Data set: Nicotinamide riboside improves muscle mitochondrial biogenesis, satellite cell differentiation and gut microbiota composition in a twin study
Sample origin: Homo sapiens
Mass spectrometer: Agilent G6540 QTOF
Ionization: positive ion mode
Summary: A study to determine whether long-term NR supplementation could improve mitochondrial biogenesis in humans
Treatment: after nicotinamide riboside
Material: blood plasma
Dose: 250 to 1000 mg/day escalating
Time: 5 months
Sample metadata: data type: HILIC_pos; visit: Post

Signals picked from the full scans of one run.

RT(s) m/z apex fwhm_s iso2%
373 139.051 5.9e2 8 -
373 195.185 4.5e2 18 -
373 300.108 1.6e3 3 -
373 496.421 1.2e3 65 -
373 143.117 9.2e2 7 -
373 336.316 5.8e2 7 -
373 351.327 4.3e2 5 -
373 156.113 4.3e2 6 -
374 145.098 7.6e2 4 -
374 166.086 5.0e2 6 -
374 615.483 3.8e2 10 -
375 276.195 6.8e2 24 -
375 237.233 5.9e2 4 -
375 210.160 4.4e2 13 -
375 196.150 4.4e2 6 -
375 125.107 1.8e3 35 -
375 380.338 1.2e3 38 -
375 226.160 8.4e2 9 -
375 105.041 5.2e2 4 -
375 171.147 4.4e2 4 -
376 162.076 1.3e3 6 -
376 537.534 8.3e2 16 -
376 340.353 4.3e2 13 -
376 628.496 3.9e2 37 -
376 311.311 3.8e2 4 -
376 251.152 3.8e2 6 -
376 213.196 3.7e2 4 -
377 222.112 7.9e2 29 -
377 223.152 4.3e2 12 -
378 184.145 1.5e3 10 -
378 369.047 1.3e3 4 -
378 359.091 1.3e3 4 -
378 212.148 9.5e2 7 -
378 238.155 7.9e2 2 -
378 222.114 6.4e2 4 -
378 314.085 4.9e2 2 -
378 159.149 1.8e3 3 -
378 331.093 1.8e3 4 -
378 477.162 1.8e3 3 -
378 488.132 1.1e3 2 -
378 129.066 1.0e3 4 -
378 540.232 1.0e3 3 -
378 346.058 9.0e2 4 -
378 171.076 6.1e2 7 -
378 377.326 5.4e2 18 -
378 546.025 4.7e2 4 -
378 153.101 4.0e2 7 -
379 315.128 2.1e3 2 -
379 492.126 2.0e3 3 -
379 152.032 1.8e3 3 -
379 347.065 1.8e3 4 -
379 151.048 1.4e3 2 -
379 510.116 1.4e3 2 -
379 809.521 1.1e3 4 -
379 499.144 8.6e2 3 -
379 439.382 7.0e2 37 -
379 495.136 6.6e2 2 -
379 643.273 5.7e2 4 -
379 609.191 4.1e2 3 -
379 416.149 8.5e2 4 -
379 521.123 5.6e2 3 -
380 453.396 5.9e2 28 -
380 141.066 5.9e2 6 -
380 336.318 5.4e2 5 -
380 513.417 5.2e2 8 -
380 425.369 4.8e2 16 -
380 300.202 4.2e2 4 -
380 155.081 4.2e2 9 -
381 378.326 4.8e2 7 -
381 272.230 4.2e2 11 -
381 104.070 1.5e3 13 -
381 150.013 5.9e2 2 -
381 165.111 5.8e2 16 -
381 89.060 5.6e2 4 -
381 469.395 5.1e2 7 -
381 644.493 4.8e2 35 -
381 196.144 4.8e2 15 -
381 145.984 4.8e2 16 -
382 190.119 1.9e3 3 -
382 256.174 5.1e2 6 -
382 451.052 3.9e2 7 -
382 351.326 3.8e2 6 -
383 244.192 8.6e2 23 -
383 199.130 7.8e2 10 -
383 196.126 4.9e2 4 -
383 139.050 4.3e2 8 -
383 227.175 7.8e2 13 -
384 109.076 9.9e2 6 -
384 493.086 6.9e2 10 -
384 152.117 6.1e2 12 -
384 377.328 6.0e2 15 -
384 708.512 4.7e2 10 -
384 515.069 4.3e2 4 -
384 123.085 1.0e3 13 -
384 584.473 6.3e2 14 -
384 311.314 6.0e2 7 -
385 824.073 1.9e3 2 -
385 478.063 1.9e3 3 -
385 116.034 8.7e2 2 -
385 500.045 7.6e2 2 -
385 276.197 7.5e2 7 -
385 1429.001 5.0e2 7 -
385 664.463 4.8e2 6 -
385 243.287 4.7e2 9 -
385 74.024 4.3e2 2 -
385 679.509 3.8e2 9 -
386 1407.025 1.4e3 7 -
386 716.011 1.1e3 9 -
386 1405.028 9.3e2 5 -
386 302.021 7.3e2 9 -
386 1460.953 4.1e2 5 -
386 150.076 1.5e3 3 -
386 1436.960 1.4e3 5 107
386 384.348 9.6e2 37 -
386 344.014 9.2e2 9 -
386 1435.959 8.5e2 5 -
386 703.515 6.7e2 6 -
386 1035.027 5.7e2 7 -
386 1421.993 5.6e2 5 -
386 1434.959 5.0e2 5 -
386 226.181 4.7e2 11 -
386 333.298 4.0e2 21 -
386 316.320 4.0e2 11 -
386 1458.933 4.0e2 5 -
386 1426.997 3.7e2 9 -
387 345.022 1.9e3 8 -
387 1383.034 1.5e3 5 -
387 1059.010 1.3e3 7 -
387 1092.956 1.1e3 5 -
387 132.067 9.4e2 3 -
387 1404.024 5.8e2 5 -
387 1381.032 5.2e2 5 -
387 145.075 4.3e2 10 -
387 150.113 4.3e2 13 -
387 1089.948 4.0e2 5 -
387 887.505 3.8e2 4 -
387 1406.023 1.4e3 7 -
387 1382.034 9.9e2 4 -
387 1408.034 5.9e2 6 -
387 247.093 4.7e2 4 -
387 237.169 4.5e2 10 -
387 538.538 4.5e2 9 -
388 1036.032 1.5e3 5 -
388 690.024 1.4e3 5 -
388 381.986 8.5e2 15 -
388 114.056 8.5e2 12 -
388 787.951 7.7e2 8 -
388 565.568 5.6e2 9 -
388 303.028 5.5e2 7 -
388 1090.950 5.3e2 5 -
388 363.311 4.3e2 5 -
388 234.012 4.1e2 3 -
388 557.444 3.9e2 15 -
388 1113.933 3.8e2 8 -
389 367.991 1.9e3 20 -
389 787.958 7.9e2 7 -
389 1405.009 7.8e2 5 -
389 1081.994 7.5e2 9 -
389 148.116 7.2e2 4 -
389 1058.011 6.7e2 9 -
389 876.016 6.5e2 5 -
389 786.959 5.6e2 9 -
389 1408.022 5.3e2 8 -
389 331.055 4.8e2 6 -
389 695.030 9.1e2 7 -
389 1091.950 7.0e2 6 -
389 227.179 6.6e2 6 -
389 712.005 5.8e2 7 -
389 203.063 5.7e2 18 -
389 1428.003 5.5e2 7 -
389 1093.956 4.6e2 6 -
389 157.133 4.1e2 11 -
390 109.076 9.6e2 7 -
390 735.984 9.2e2 13 -
390 1082.997 8.7e2 10 -
390 468.092 6.7e2 11 -
390 516.103 5.7e2 6 -
390 237.235 5.6e2 9 -
390 382.994 5.4e2 12 -
390 1076.986 4.6e2 9 -
390 639.106 3.9e2 9 -
390 284.295 1.2e3 42 -
390 736.991 1.1e3 10 -
390 713.004 9.2e2 9 -
390 436.338 6.3e2 4 -
390 162.127 5.4e2 6 -
390 1080.992 5.1e2 10 -
390 717.012 5.0e2 9 -
390 180.086 3.8e2 4 -
391 487.947 1.0e3 19 -
391 162.113 7.0e2 17 -
391 428.337 5.5e2 16 -
391 730.977 4.9e2 11 -
391 809.935 4.5e2 7 -
391 272.234 4.1e2 12 -
391 155.080 4.1e2 5 -
391 734.980 3.9e2 4 -
392 102.054 8.2e2 3 -
392 515.045 6.9e2 2 -
392 839.072 5.9e2 3 -
392 322.282 5.3e2 6 -
392 266.222 4.6e2 5 -
392 257.222 3.9e2 9 -
393 544.094 1.7e3 3 -
393 867.112 1.6e3 3 -
393 119.090 1.3e3 7 -
393 889.095 1.2e3 2 -
393 70.065 1.1e3 2 -
393 115.087 1.0e3 4 -
393 543.087 9.7e2 3 -
393 537.535 8.1e2 27 -
393 566.077 7.8e2 2 -
393 911.074 6.2e2 2 -
393 133.096 5.8e2 6 -
393 565.067 5.2e2 3 -
393 1103.964 4.0e2 7 -
393 354.339 3.9e2 9 -
394 116.071 7.9e2 7 -
394 138.054 4.1e2 4 -
394 219.097 1.7e3 5 -
394 123.054 4.2e2 4 -
395 164.092 1.6e3 2 -
395 390.981 1.1e3 9 -
395 285.295 3.9e2 6 -
396 139.123 1.1e3 7 -
396 383.395 9.9e2 7 -
396 370.002 7.8e2 18 -
396 212.145 6.8e2 6 -
396 365.103 5.2e2 3 -
396 181.133 4.3e2 6 -
396 322.285 4.2e2 18 -
396 196.123 4.0e2 5 -
397 168.076 8.9e2 6 -
397 488.950 6.7e2 10 -
397 225.131 6.4e2 4 -
397 223.987 5.9e2 6 -
397 712.996 5.8e2 9 -
397 229.198 4.8e2 8 -
397 409.371 4.6e2 7 -
397 303.023 3.8e2 2 -
397 251.184 6.1e2 9 -
397 428.382 4.7e2 16 -
397 571.462 4.6e2 51 -
397 382.922 3.8e2 4 -
398 90.935 5.0e2 18 -
398 513.421 4.2e2 3 -
398 223.154 5.6e2 11 -
398 223.217 3.8e2 5 -
399 146.081 7.2e2 9 -
399 210.160 5.2e2 7 -
399 56.049 3.9e2 4 -
400 199.127 7.8e2 8 -
400 325.200 4.4e2 11 -
400 124.039 4.3e2 27 -
400 276.196 7.4e2 26 -
400 724.980 4.8e2 12 -
401 389.973 8.3e2 9 -
401 365.107 6.7e2 7 -
401 675.676 5.4e2 29 -
401 150.113 4.6e2 13 -
401 538.537 4.4e2 13 -
401 746.963 9.4e2 4 -
401 123.055 6.5e2 4 -
401 272.231 4.8e2 11 -
401 497.424 3.8e2 23 -
402 227.174 7.7e2 10 -
402 157.061 7.6e2 16 -
402 165.110 4.8e2 6 -
402 311.315 4.0e2 5 -
403 212.143 6.8e2 9 -
403 419.997 6.0e2 18 -
403 679.512 4.1e2 6 -
403 172.956 4.0e2 11 -
403 125.986 6.8e2 7 -
403 707.489 5.0e2 12 -
404 455.138 1.6e3 2 -
404 189.086 1.2e3 5 -
404 563.093 8.9e2 3 -
404 261.120 7.2e2 3 -
404 239.148 7.0e2 7 -
404 171.076 6.3e2 7 -
404 139.050 5.7e2 32 -
404 111.056 5.5e2 30 -
404 261.045 5.2e2 4 -
404 584.069 4.3e2 4 -
404 230.174 4.0e2 5 -
404 363.311 4.0e2 5 -
405 239.065 1.5e3 2 -
405 585.073 9.8e2 4 -
405 595.047 5.7e2 2 -
405 256.174 3.9e2 10 -
405 614.484 7.7e2 15 -
405 203.064 4.9e2 26 -
405 112.038 4.2e2 3 -
405 129.066 3.8e2 9 -
406 125.071 5.6e2 13 -
406 398.978 5.0e2 10 -
406 266.226 3.8e2 4 -
407 226.159 8.3e2 22 -
407 395.356 6.9e2 9 -
407 425.365 6.0e2 11 -
407 166.122 4.3e2 20 -
408 227.176 6.8e2 5 -
408 377.327 4.7e2 9 -
408 437.353 4.7e2 6 -
408 155.081 4.2e2 19 -
408 244.191 9.6e2 18 -
408 308.294 8.7e2 20 -
408 90.935 4.4e2 7 -
408 114.064 4.1e2 9 -
408 385.348 4.0e2 3 -
408 541.448 3.9e2 16 -
409 392.288 1.2e3 16 -
409 364.344 6.4e2 8 -
409 185.056 4.3e2 3 -
409 644.499 4.1e2 9 -
409 421.000 4.3e2 4 -
410 162.113 6.2e2 16 -
410 114.055 4.3e2 18 -
411 205.081 6.2e2 7 -
411 709.516 4.7e2 10 -
411 272.235 4.2e2 4 -
411 222.113 9.1e2 39 -
411 364.340 6.6e2 30 -
411 181.134 4.3e2 9 -
411 137.071 4.1e2 7 -
412 428.339 5.8e2 7 -
412 468.967 4.6e2 7 -
412 266.223 4.4e2 12 -
412 193.144 5.7e2 6 -
412 398.374 4.1e2 7 -
412 372.349 3.9e2 9 -
413 383.399 1.3e3 33 -
413 142.096 5.8e2 4 -
413 311.313 4.8e2 18 -
413 340.350 4.7e2 11 -
413 428.384 4.0e2 32 -
414 210.160 6.6e2 4 -
414 227.174 5.2e2 5 -
414 112.040 4.9e2 9 -
414 485.990 3.9e2 4 -
414 421.999 4.1e2 5 -
414 184.145 3.9e2 7 -
415 171.150 6.3e2 5 -
415 243.287 5.4e2 24 -
415 282.279 3.9e2 14 -
416 199.130 7.8e2 11 -
416 116.070 6.7e2 4 -
416 707.493 4.5e2 7 -
416 158.963 5.4e2 8 -
416 195.185 4.8e2 29 -
416 413.263 4.7e2 4 -
417 308.294 8.3e2 12 -
417 565.566 6.0e2 11 -
419 502.087 1.3e3 6 -
419 524.066 8.0e2 6 -
419 165.111 6.0e2 6 -
419 256.001 5.3e2 4 -
419 112.086 4.8e2 6 -
419 534.037 4.6e2 4 -
419 428.332 4.0e2 4 -
419 469.393 3.9e2 21 -
419 200.041 1.6e3 5 -
419 373.067 8.8e2 4 -
419 212.145 5.6e2 21 -
419 130.086 5.4e2 5 -
419 546.049 4.0e2 6 -
419 523.059 3.8e2 6 -
420 365.066 9.4e2 3 -
420 322.284 7.8e2 4 -
420 111.056 7.5e2 7 -
420 312.326 6.3e2 13 -
420 259.024 5.2e2 5 -
420 217.999 4.9e2 4 -
420 95.059 4.3e2 3 -
420 384.403 4.2e2 26 -
420 283.177 3.9e2 6 -
420 142.098 8.4e2 10 -
420 318.986 4.7e2 6 -
420 628.498 4.1e2 29 -
420 240.029 3.7e2 5 -
421 501.079 4.5e2 5 -
421 702.536 4.4e2 7 -
422 153.138 6.4e2 6 -
423 395.356 6.6e2 37 -
423 428.338 4.8e2 21 -
423 137.072 4.5e2 8 -
423 172.956 3.9e2 9 -
424 538.538 4.3e2 15 -
425 145.076 4.0e2 10 -
425 155.081 4.0e2 8 -
425 157.133 3.8e2 10 -
426 223.989 4.2e2 5 -
426 325.200 4.0e2 6 -
426 340.348 3.8e2 6 -
427 229.198 5.4e2 18 -
427 272.232 5.2e2 7 -
427 266.223 5.2e2 8 -
428 226.184 5.3e2 7 -
428 103.050 4.8e2 2 -
